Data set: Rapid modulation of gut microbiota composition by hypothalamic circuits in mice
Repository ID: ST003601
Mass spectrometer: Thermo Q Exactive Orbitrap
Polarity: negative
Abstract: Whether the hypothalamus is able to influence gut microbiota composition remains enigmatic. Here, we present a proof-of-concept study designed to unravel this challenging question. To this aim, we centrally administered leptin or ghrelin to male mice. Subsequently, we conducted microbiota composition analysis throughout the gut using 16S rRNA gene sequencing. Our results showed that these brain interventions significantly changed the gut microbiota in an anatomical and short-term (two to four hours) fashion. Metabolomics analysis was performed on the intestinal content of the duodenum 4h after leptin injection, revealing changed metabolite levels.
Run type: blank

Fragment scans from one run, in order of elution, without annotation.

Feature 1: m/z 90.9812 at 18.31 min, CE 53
strong (>30%): 71.3084 71.0108 62.4132 55.2739

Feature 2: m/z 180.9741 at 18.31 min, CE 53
strong (>30%): 130.8407 92.9210 83.0258 68.9960 60.0777

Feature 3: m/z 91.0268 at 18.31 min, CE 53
strong (>30%): 71.6716 63.0431 50.5410

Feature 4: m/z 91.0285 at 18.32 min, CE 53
strong (>30%): 84.1870 82.6373 81.4327 61.7078 52.4096

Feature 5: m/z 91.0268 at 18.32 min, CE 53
strong (>30%): 82.8652 67.4588 52.2670

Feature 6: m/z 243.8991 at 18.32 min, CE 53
strong (>30%): 61.9883
medium (5-30%): 152.0279 144.0192 91.9909

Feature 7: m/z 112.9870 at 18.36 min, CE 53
strong (>30%): 68.9958
weak (<5%): 112.9871

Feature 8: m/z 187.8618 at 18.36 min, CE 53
strong (>30%): 159.8800 141.8694 61.9884
weak (<5%): 187.8624 91.9898

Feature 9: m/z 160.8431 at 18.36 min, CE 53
strong (>30%): 160.8436
medium (5-30%): 141.8291 90.0096 61.9883

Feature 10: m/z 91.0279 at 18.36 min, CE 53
strong (>30%): 69.1078 67.6818 61.9888 59.5343 58.3023

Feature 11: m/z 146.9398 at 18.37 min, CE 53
strong (>30%): 61.9883

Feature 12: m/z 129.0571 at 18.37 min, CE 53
strong (>30%): 84.9436
medium (5-30%): 91.9904 83.8288 66.1000 65.2950 59.8432 56.8268

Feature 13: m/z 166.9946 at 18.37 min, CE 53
strong (>30%): 68.9959
medium (5-30%): 96.3471 91.9925 69.0097 61.1761 60.6519

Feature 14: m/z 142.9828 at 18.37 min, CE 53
strong (>30%): 90.2519 86.7004 68.2024 61.5513

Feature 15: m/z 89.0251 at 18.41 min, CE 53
strong (>30%): 89.0252
weak (<5%): 65.0872 59.0136 52.9628

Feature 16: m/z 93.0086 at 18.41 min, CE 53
strong (>30%): 87.9517 65.0146 54.9237 53.0779

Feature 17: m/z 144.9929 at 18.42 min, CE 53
strong (>30%): 98.9729 80.9962 78.9660
medium (5-30%): 136.9065 96.9775 91.9893 81.0007

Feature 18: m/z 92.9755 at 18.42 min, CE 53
strong (>30%): 88.9708 62.8053

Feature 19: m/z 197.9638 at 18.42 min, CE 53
strong (>30%): 61.9883
medium (5-30%): 112.9870 103.9782 68.9958
weak (<5%): 91.9909

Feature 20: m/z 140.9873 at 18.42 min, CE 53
strong (>30%): 135.8838 86.9927 68.9962 61.9685 58.0589

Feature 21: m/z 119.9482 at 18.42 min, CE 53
strong (>30%): 61.9883
weak (<5%): 105.9027 75.9063 63.0172

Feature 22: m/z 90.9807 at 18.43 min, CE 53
strong (>30%): 87.9946 78.2317 75.6619 62.6101 59.7324

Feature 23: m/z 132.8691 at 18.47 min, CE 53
strong (>30%): 132.8693 68.9959
medium (5-30%): 112.9872 91.9902
weak (<5%): 81.9724 50.9031

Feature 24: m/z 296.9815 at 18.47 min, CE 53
strong (>30%): 68.9959
medium (5-30%): 112.9869
weak (<5%): 168.9644 163.9676 93.1286 65.9333

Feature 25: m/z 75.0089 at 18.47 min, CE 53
strong (>30%): 75.0090
medium (5-30%): 72.9934
weak (<5%): 69.7570 63.6344 57.9404 53.5646 51.2062

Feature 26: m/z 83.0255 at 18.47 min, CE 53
strong (>30%): 83.0256
medium (5-30%): 72.5251 68.2249 50.6446

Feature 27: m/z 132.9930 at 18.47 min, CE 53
strong (>30%): 68.9959
medium (5-30%): 112.9869 105.9024 52.9809

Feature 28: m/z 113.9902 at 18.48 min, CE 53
strong (>30%): 69.9992 68.9959
medium (5-30%): 112.2259 100.1726 81.1235 79.1007 62.6218 62.4532 59.5493

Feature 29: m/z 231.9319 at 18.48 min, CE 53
strong (>30%): 61.9884
medium (5-30%): 99.9268 99.0569 82.8956 69.0584 69.0126 66.0887

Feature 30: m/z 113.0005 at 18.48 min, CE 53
strong (>30%): 68.9958

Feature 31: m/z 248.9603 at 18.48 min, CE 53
strong (>30%): 214.1050 198.8940 91.9904 74.8919 68.9960 61.0142 57.9961

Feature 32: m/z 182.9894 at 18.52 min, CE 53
strong (>30%): 68.9958
medium (5-30%): 112.9871

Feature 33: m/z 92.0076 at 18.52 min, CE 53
strong (>30%): 79.2450 58.6961 58.5158 53.9625

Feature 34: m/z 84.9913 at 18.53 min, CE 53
strong (>30%): 84.9912
medium (5-30%): 76.2663 60.7947 60.4394 57.6936 51.0953 50.4377

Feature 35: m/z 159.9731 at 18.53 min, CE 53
strong (>30%): 61.9883
medium (5-30%): 141.8698
weak (<5%): 54.0002 52.0376

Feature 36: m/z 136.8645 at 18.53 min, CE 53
strong (>30%): 136.8642
medium (5-30%): 120.8376 93.0354 57.0244 55.9511

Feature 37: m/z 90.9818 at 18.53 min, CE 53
strong (>30%): 74.5831 58.3666 50.4793

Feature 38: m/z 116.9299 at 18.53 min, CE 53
strong (>30%): 116.9304 99.9268
medium (5-30%): 91.9910 80.1012 73.0302 59.0139

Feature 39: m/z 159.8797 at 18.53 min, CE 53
strong (>30%): 61.9883
medium (5-30%): 159.8797 141.8693
weak (<5%): 101.9543 91.9924 65.0523

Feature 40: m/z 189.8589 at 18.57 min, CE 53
strong (>30%): 161.8772 143.8665 61.9884
medium (5-30%): 189.8591
weak (<5%): 165.1672

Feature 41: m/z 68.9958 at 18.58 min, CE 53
strong (>30%): 63.4893 60.2889 59.8467 58.7837 58.4141

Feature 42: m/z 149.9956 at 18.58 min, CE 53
strong (>30%): 149.9957 106.0059 91.9927 81.8894

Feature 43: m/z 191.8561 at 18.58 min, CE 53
strong (>30%): 145.8635 61.9883
medium (5-30%): 163.8740 104.9944 98.9570 91.9914 81.0131 71.9257 64.9259 55.0310

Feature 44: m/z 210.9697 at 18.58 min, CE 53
strong (>30%): 68.9959
medium (5-30%): 160.9022 121.0960 112.9871 66.0317 64.8998

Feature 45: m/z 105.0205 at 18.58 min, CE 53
strong (>30%): 59.0138
medium (5-30%): 99.4668 91.9911 84.6453 70.5064 67.3144 62.4358 59.5415 51.7277 50.3123

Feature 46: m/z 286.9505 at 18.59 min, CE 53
strong (>30%): 68.9958
medium (5-30%): 214.9161 112.9874 91.9913 87.9661

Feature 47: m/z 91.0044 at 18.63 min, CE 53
strong (>30%): 74.5141 66.5886 53.9679 53.8676 52.3614

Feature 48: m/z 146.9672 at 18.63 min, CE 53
strong (>30%): 61.9883

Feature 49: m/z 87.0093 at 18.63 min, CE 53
strong (>30%): 87.0094 63.5229

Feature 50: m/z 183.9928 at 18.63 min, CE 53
strong (>30%): 69.9992 68.9958
medium (5-30%): 137.9061 113.9901 112.9868 91.9895

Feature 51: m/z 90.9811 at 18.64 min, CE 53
strong (>30%): 85.8208 80.2116 76.2572 73.8418 72.9933 61.6522 53.8565

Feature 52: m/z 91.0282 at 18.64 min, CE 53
strong (>30%): 72.9935 62.4103 50.7662

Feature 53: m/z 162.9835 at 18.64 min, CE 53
strong (>30%): 118.9943 61.9884
medium (5-30%): 125.8388 70.0738 57.0321

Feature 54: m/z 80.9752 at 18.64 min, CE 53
strong (>30%): 78.5682 75.5101 71.3833

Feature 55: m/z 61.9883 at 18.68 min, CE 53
strong (>30%): 61.9884

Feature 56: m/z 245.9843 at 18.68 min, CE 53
strong (>30%): 61.9883

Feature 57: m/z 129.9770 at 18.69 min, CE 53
strong (>30%): 61.9884
weak (<5%): 91.9903

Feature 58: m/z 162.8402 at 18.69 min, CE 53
strong (>30%): 162.8406 118.9937 61.9883
medium (5-30%): 121.0153 91.9900 65.0031

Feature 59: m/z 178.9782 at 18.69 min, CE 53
strong (>30%): 84.9912
medium (5-30%): 121.9692 80.4917 77.0763 73.1770

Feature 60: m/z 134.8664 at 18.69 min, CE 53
strong (>30%): 134.8668
medium (5-30%): 100.7215 89.0254
weak (<5%): 54.3889 50.4977
